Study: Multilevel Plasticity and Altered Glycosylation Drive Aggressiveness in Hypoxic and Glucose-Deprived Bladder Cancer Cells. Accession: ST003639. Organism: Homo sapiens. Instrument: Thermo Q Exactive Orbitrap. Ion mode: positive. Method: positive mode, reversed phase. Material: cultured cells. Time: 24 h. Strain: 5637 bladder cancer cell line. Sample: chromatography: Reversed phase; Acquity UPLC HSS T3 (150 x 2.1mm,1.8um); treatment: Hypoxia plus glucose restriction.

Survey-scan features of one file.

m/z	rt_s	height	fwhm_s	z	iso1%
644.5422	670	5.9e4	8	-	-
134.0603	670	5.3e4	9	-	-
584.5430	671	2.1e5	306	-	-
123.0919	671	1.9e5	331	-	-
547.5447	671	1.7e5	111	-	-
545.5289	671	1.5e5	283	-	-
183.0127	671	1.2e5	137	-	-
592.5125	671	1.0e5	130	-	-
567.5134	671	8.9e4	306	-	-
625.5366	671	8.8e4	294	-	-
90.0919	671	6.8e4	203	-	-
150.0430	671	6.6e4	17	-	-
174.0663	671	5.4e4	13	-	-
507.4578	671	5.1e4	8	-	-
569.4742	673	3.5e5	306	-	-
134.0636	673	3.3e5	346	-	-
533.4747	673	3.2e5	132	1	36
540.5257	673	2.4e5	286	-	-
482.4719	673	2.2e5	247	-	-
533.5288	673	1.7e5	303	-	-
593.4741	673	1.6e5	310	-	-
623.5205	673	1.4e5	307	-	-
524.4944	673	1.2e5	213	-	-
174.0917	673	8.3e4	101	-	-
519.5129	673	8.1e4	124	-	-
516.4563	673	8.1e4	208	-	-
103.0951	673	6.5e4	32	-	-
174.1357	673	5.9e4	36	-	-
81.3944	673	5.7e4	117	-	-
616.5128	673	5.6e4	5	-	-
448.3935	673	5.4e4	11	-	-
101.0795	673	4.6e4	15	-	-
701.5570	674	1.3e5	53	-	-
486.4097	674	9.1e4	193	-	-
605.4740	674	8.8e4	96	-	-
555.5129	674	8.8e4	282	-	-
531.5129	674	8.4e4	267	-	-
351.2715	674	6.0e4	35	-	-
228.2321	674	6.0e4	11	-	-
522.5327	674	5.3e4	16	-	-
